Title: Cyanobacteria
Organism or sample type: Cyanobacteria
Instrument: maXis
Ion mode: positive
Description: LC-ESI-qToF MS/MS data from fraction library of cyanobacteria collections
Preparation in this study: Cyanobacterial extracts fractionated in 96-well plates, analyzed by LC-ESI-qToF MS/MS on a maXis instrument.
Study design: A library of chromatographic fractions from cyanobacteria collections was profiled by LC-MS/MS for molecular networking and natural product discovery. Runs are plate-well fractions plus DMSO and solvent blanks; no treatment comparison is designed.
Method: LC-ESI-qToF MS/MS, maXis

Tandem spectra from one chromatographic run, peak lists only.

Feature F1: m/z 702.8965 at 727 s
mz 158.963 y 32
mz 226.950 y 100
mz 289.096 y 23
mz 345.159 y 34
mz 346.158 y 16
mz 362.926 y 39
mz 401.225 y 18
mz 430.914 y 71
mz 498.907 y 24
mz 566.891 y 33

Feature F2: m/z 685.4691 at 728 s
mz 150.126 y 12
mz 158.960 y 21
mz 221.078 y 15
mz 226.952 y 22
mz 265.961 y 13
mz 341.025 y 24
mz 359.024 y 15
mz 401.937 y 15
mz 429.082 y 22
mz 683.434 y 100

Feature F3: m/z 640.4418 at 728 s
mz 108.079 y 75
mz 116.051 y 58
mz 158.963 y 100
mz 174.940 y 53
mz 365.091 y 56
mz 508.933 y 54
mz 531.873 y 55
mz 569.309 y 76
mz 570.325 y 59
mz 573.342 y 54

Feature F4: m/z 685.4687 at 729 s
mz 131.070 y 7
mz 158.964 y 17
mz 221.084 y 12
mz 226.949 y 27
mz 341.026 y 12
mz 371.158 y 8
mz 496.270 y 8
mz 566.868 y 11
mz 665.939 y 7
mz 683.434 y 100

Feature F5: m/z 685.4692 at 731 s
mz 683.434 y 100
mz 683.612 y 11

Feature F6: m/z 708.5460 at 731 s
mz 439.202 y 34
mz 440.205 y 9
mz 495.267 y 100
mz 496.269 y 46
mz 497.272 y 10
mz 551.329 y 55
mz 552.331 y 26
mz 607.387 y 23
mz 663.454 y 72
mz 664.458 y 35

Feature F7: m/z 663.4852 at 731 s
mz 158.963 y 23
mz 226.952 y 31
mz 362.919 y 21
mz 383.141 y 23
mz 439.204 y 84
mz 440.202 y 22
mz 495.267 y 100
mz 496.270 y 38
mz 551.325 y 20
mz 607.392 y 46

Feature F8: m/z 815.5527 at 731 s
mz 135.102 y 4
mz 150.127 y 100
mz 150.154 y 4
mz 151.130 y 24
mz 165.010 y 3
mz 226.953 y 10
mz 430.911 y 3
mz 485.810 y 3
mz 685.437 y 8
mz 813.554 y 3

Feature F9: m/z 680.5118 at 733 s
mz 383.138 y 17
mz 439.203 y 52
mz 495.267 y 71
mz 496.270 y 33
mz 551.326 y 33
mz 552.332 y 10
mz 613.342 y 10
mz 663.453 y 100
mz 664.459 y 39
mz 665.459 y 19

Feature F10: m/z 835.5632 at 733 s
mz 173.079 y 100
mz 173.110 y 6
mz 174.079 y 12
mz 226.951 y 48
mz 362.933 y 9
mz 430.912 y 20
mz 498.911 y 10
mz 566.884 y 17
mz 634.876 y 7
mz 702.861 y 12

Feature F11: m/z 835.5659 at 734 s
mz 158.963 y 22
mz 173.079 y 100
mz 174.081 y 10
mz 226.953 y 52
mz 227.954 y 10
mz 362.926 y 13
mz 430.917 y 16
mz 566.894 y 12
mz 634.888 y 11
mz 702.866 y 13

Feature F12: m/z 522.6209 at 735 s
mz 135.000 y 82
mz 271.324 y 84
mz 283.321 y 89
mz 388.867 y 79
mz 436.494 y 77
mz 455.314 y 74
mz 502.547 y 91
mz 519.836 y 75
mz 520.578 y 86
mz 520.843 y 100

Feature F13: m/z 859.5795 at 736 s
mz 158.962 y 41
mz 199.069 y 26
mz 201.073 y 46
mz 202.074 y 50
mz 226.951 y 100
mz 227.962 y 31
mz 321.083 y 30
mz 325.079 y 27
mz 362.935 y 81
mz 566.919 y 26

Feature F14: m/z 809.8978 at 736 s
mz 135.104 y 8
mz 148.111 y 8
mz 150.128 y 100
mz 158.963 y 6
mz 197.973 y 6
mz 226.949 y 9
mz 265.963 y 5
mz 362.933 y 14
mz 498.901 y 5
mz 673.901 y 6

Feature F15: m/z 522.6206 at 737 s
mz 270.313 y 55
mz 317.918 y 23
mz 320.864 y 26
mz 330.843 y 38
mz 377.427 y 23
mz 455.308 y 39
mz 485.284 y 23
mz 519.325 y 53
mz 520.336 y 34
mz 520.580 y 100

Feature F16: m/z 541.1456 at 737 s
mz 226.950 y 100
mz 265.963 y 56
mz 459.973 y 42
mz 486.237 y 42
mz 494.527 y 83
mz 507.304 y 63
mz 537.579 y 80
mz 538.591 y 45
mz 539.275 y 45
mz 539.322 y 45

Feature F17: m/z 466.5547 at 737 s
mz 165.095 y 48
mz 221.977 y 46
mz 226.949 y 81
mz 265.960 y 100
mz 462.340 y 57
mz 463.280 y 86
mz 463.774 y 87
mz 464.539 y 46
mz 464.735 y 59
mz 464.803 y 54

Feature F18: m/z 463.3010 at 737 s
mz 158.964 y 42
mz 175.958 y 39
mz 226.948 y 100
mz 256.958 y 64
mz 260.925 y 48
mz 262.103 y 42
mz 337.167 y 42
mz 378.196 y 39
mz 393.210 y 66
mz 461.294 y 53

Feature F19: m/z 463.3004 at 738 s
mz 158.962 y 25
mz 183.099 y 14
mz 226.951 y 55
mz 242.301 y 14
mz 262.872 y 14
mz 393.210 y 37
mz 424.349 y 14
mz 429.195 y 14
mz 430.255 y 14
mz 463.294 y 100

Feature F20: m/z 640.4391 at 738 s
mz 108.085 y 67
mz 200.125 y 58
mz 226.950 y 51
mz 265.957 y 50
mz 282.334 y 51
mz 336.924 y 55
mz 430.909 y 100
mz 569.324 y 61
mz 570.318 y 69
mz 638.401 y 95

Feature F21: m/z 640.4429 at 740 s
mz 163.009 y 73
mz 171.003 y 62
mz 226.954 y 81
mz 226.987 y 67
mz 243.942 y 99
mz 498.889 y 70
mz 504.932 y 68
mz 569.300 y 93
mz 638.215 y 81
mz 638.399 y 100

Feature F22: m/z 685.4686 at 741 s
mz 141.053 y 7
mz 158.963 y 7
mz 226.949 y 13
mz 271.088 y 6
mz 303.198 y 7
mz 430.914 y 8
mz 503.313 y 7
mz 677.519 y 7
mz 683.431 y 100
mz 683.667 y 7

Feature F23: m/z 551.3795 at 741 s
mz 164.103 y 54
mz 197.978 y 67
mz 209.042 y 64
mz 226.949 y 85
mz 309.110 y 62
mz 430.915 y 60
mz 465.240 y 88
mz 481.259 y 100
mz 482.270 y 61
mz 498.928 y 63

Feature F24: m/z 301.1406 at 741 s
mz 172.119 y 66
mz 190.903 y 49
mz 230.970 y 80
mz 235.135 y 65
mz 235.794 y 82
mz 240.233 y 62
mz 243.122 y 100
mz 254.242 y 57
mz 258.278 y 55
mz 299.107 y 59

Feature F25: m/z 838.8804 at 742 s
mz 158.964 y 10
mz 226.951 y 100
mz 311.862 y 7
mz 362.926 y 25
mz 430.912 y 20
mz 498.900 y 10
mz 566.888 y 31
mz 634.872 y 17
mz 702.865 y 22
mz 771.482 y 12

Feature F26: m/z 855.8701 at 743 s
mz 122.095 y 20
mz 158.963 y 47
mz 226.952 y 100
mz 265.960 y 28
mz 343.216 y 20
mz 362.926 y 24
mz 430.912 y 25
mz 447.111 y 20
mz 577.374 y 20
mz 651.859 y 22

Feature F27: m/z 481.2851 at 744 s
mz 107.074 y 29
mz 184.005 y 37
mz 281.923 y 30
mz 312.330 y 32
mz 409.156 y 31
mz 439.208 y 31
mz 441.296 y 100
mz 442.298 y 73
mz 450.079 y 33
mz 479.351 y 37

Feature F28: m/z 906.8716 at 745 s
mz 158.961 y 22
mz 226.951 y 100
mz 362.924 y 22
mz 430.915 y 26
mz 498.899 y 15
mz 566.894 y 22
mz 634.867 y 27
mz 702.862 y 21
mz 770.846 y 19
mz 903.568 y 17

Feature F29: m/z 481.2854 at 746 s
mz 107.974 y 28
mz 228.241 y 25
mz 256.262 y 55
mz 284.303 y 25
mz 392.327 y 25
mz 397.154 y 26
mz 441.297 y 100
mz 442.310 y 35
mz 474.775 y 24
mz 479.360 y 25

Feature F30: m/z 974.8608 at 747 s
mz 226.951 y 100
mz 362.928 y 55
mz 430.917 y 28
mz 494.559 y 48
mz 495.566 y 18
mz 496.580 y 20
mz 566.888 y 23
mz 702.859 y 36
mz 704.880 y 19
mz 838.834 y 35
